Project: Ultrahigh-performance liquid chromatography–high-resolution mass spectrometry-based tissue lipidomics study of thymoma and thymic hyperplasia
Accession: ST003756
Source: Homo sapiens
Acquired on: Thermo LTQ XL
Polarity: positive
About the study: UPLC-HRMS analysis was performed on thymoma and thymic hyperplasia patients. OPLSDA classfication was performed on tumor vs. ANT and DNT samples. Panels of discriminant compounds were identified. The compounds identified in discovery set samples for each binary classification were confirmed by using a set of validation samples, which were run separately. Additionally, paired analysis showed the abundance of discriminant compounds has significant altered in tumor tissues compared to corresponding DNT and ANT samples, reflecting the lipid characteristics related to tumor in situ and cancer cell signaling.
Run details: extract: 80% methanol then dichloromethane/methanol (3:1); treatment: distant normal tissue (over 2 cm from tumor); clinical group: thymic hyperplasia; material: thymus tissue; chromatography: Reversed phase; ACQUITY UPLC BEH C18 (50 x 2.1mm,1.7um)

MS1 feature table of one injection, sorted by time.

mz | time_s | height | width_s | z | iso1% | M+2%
409.280 | 40 | 1.5e4 | 5 | - | - | -
274.223 | 40 | 1.4e4 | 6 | - | - | -
274.228 | 40 | 1.3e4 | 6 | - | - | -
641.535 | 40 | 1.3e4 | 5 | - | - | -
312.160 | 40 | 1.2e4 | 8 | - | - | -
274.339 | 40 | 1.1e4 | 8 | - | - | -
618.355 | 40 | 1.1e4 | 7 | - | - | -
460.217 | 40 | 9.6e3 | 8 | - | - | -
488.262 | 40 | 8.3e3 | 10 | - | - | -
244.264 | 40 | 3.9e4 | 6 | - | - | -
415.200 | 40 | 3.8e4 | 7 | - | - | -
415.197 | 40 | 3.3e4 | 8 | - | - | -
274.309 | 40 | 2.9e4 | 10 | - | - | -
412.326 | 40 | 2.5e4 | 6 | - | - | -
665.535 | 40 | 1.9e4 | 4 | 1 | 42 | -
808.016 | 40 | 1.7e4 | 3 | - | - | -
800.658 | 40 | 1.6e4 | 6 | - | - | -
324.267 | 40 | 1.5e4 | 6 | - | - | -
274.205 | 40 | 1.4e4 | 8 | - | - | -
274.235 | 40 | 1.3e4 | 6 | - | - | -
482.368 | 40 | 1.3e4 | 6 | - | - | -
377.252 | 40 | 1.1e4 | 9 | - | - | -
437.310 | 40 | 1.1e4 | 4 | - | - | -
277.284 | 40 | 9.5e3 | 7 | - | - | -
397.269 | 41 | 3.3e4 | 5 | - | - | -
345.203 | 41 | 3.0e4 | 5 | - | - | -
200.167 | 41 | 2.8e4 | 10 | - | - | -
686.461 | 41 | 2.3e4 | 5 | 1 | 43 | -
741.477 | 41 | 2.1e4 | 6 | 2 | 71 | -
719.463 | 41 | 1.9e4 | 7 | 2 | 53 | -
697.452 | 41 | 1.5e4 | 7 | - | - | -
653.425 | 41 | 1.5e4 | 6 | - | - | -
675.939 | 41 | 1.2e4 | 4 | - | - | -
763.489 | 41 | 1.2e4 | 7 | 2 | 129 | -
719.475 | 41 | 9.7e3 | 6 | - | - | -
452.201 | 41 | 9.6e3 | 6 | - | - | -
598.450 | 41 | 9.5e3 | 7 | - | - | -
456.351 | 41 | 8.2e3 | 4 | - | - | -
322.238 | 41 | 6.4e3 | 6 | - | - | -
450.203 | 42 | 2.8e4 | 6 | - | - | -
329.230 | 42 | 1.8e4 | 5 | - | - | -
301.178 | 42 | 1.5e4 | 5 | - | - | -
631.411 | 42 | 9.4e3 | 6 | 2 | 90 | -
540.411 | 42 | 8.8e3 | 5 | - | - | -
966.157 | 42 | 8.0e3 | 14 | - | - | -
609.400 | 42 | 7.0e3 | 7 | - | - | -
286.238 | 42 | 6.8e3 | 8 | - | - | -
294.207 | 43 | 2.2e4 | 6 | - | - | -
478.234 | 43 | 1.2e4 | 5 | - | - | -
294.243 | 43 | 1.2e4 | 7 | - | - | -
414.227 | 43 | 1.0e4 | 5 | - | - | -
382.316 | 43 | 1.0e4 | 5 | - | - | -
807.513 | 43 | 5.9e3 | 11 | - | - | -
241.542 | 43 | 5.4e3 | 12 | - | - | -
572.435 | 44 | 3.2e4 | 6 | 1 | 37 | -
376.321 | 44 | 2.0e4 | 6 | - | - | -
442.258 | 44 | 2.0e4 | 6 | - | - | -
660.487 | 44 | 1.1e4 | 5 | - | - | -
396.339 | 44 | 7.7e3 | 7 | - | - | -
245.175 | 44 | 7.2e3 | 6 | - | - | -
664.461 | 44 | 6.6e3 | 6 | - | - | -
360.978 | 45 | 3.7e4 | 5 | - | - | -
134.063 | 45 | 3.1e4 | 6 | - | - | -
258.280 | 45 | 3.0e4 | 5 | - | - | -
366.285 | 45 | 2.3e4 | 6 | - | - | -
397.200 | 45 | 2.2e4 | 6 | - | - | -
328.357 | 45 | 1.9e4 | 6 | - | - | -
620.434 | 45 | 1.7e4 | 6 | 1 | 25 | -
338.290 | 45 | 1.5e4 | 6 | - | - | -
616.461 | 45 | 1.5e4 | 9 | - | - | -
294.264 | 45 | 1.3e4 | 5 | - | - | -
390.336 | 45 | 1.1e4 | 7 | - | - | -
280.170 | 45 | 1.1e4 | 5 | - | - | -
251.982 | 45 | 1.1e4 | 5 | - | - | -
516.388 | 45 | 1.0e4 | 6 | - | - | -
286.275 | 45 | 9.5e3 | 9 | - | - | -
714.535 | 45 | 6.0e3 | 4 | - | - | -
232.206 | 46 | 2.4e4 | 6 | - | - | -
205.086 | 46 | 2.3e4 | 6 | - | - | -
302.298 | 46 | 2.0e4 | 6 | - | - | -
301.142 | 46 | 1.3e4 | 6 | - | - | -
272.296 | 46 | 1.2e4 | 7 | - | - | -
317.115 | 46 | 1.1e4 | 7 | - | - | -
267.173 | 46 | 9.7e3 | 6 | - | - | -
564.294 | 46 | 8.9e3 | 6 | - | - | -
465.260 | 46 | 8.2e3 | 5 | - | - | -
623.309 | 46 | 6.4e3 | 6 | - | - | -
265.144 | 46 | 6.3e3 | 6 | - | - | -
314.306 | 46 | 5.3e3 | 14 | - | - | -
392.315 | 47 | 1.5e4 | 6 | - | - | -
506.253 | 47 | 1.1e4 | 7 | - | - | -
259.191 | 47 | 1.1e4 | 7 | - | - | -
398.362 | 47 | 8.9e3 | 8 | - | - | -
204.175 | 47 | 6.5e3 | 6 | - | - | -
421.234 | 47 | 6.2e3 | 5 | - | - | -
614.446 | 47 | 5.8e3 | 4 | 1 | 63 | -
449.286 | 47 | 5.2e3 | 4 | - | - | -
312.254 | 47 | 5.0e3 | 9 | - | - | -
270.244 | 47 | 4.7e3 | 6 | - | - | -
190.126 | 47 | 3.7e3 | 9 | - | - | -
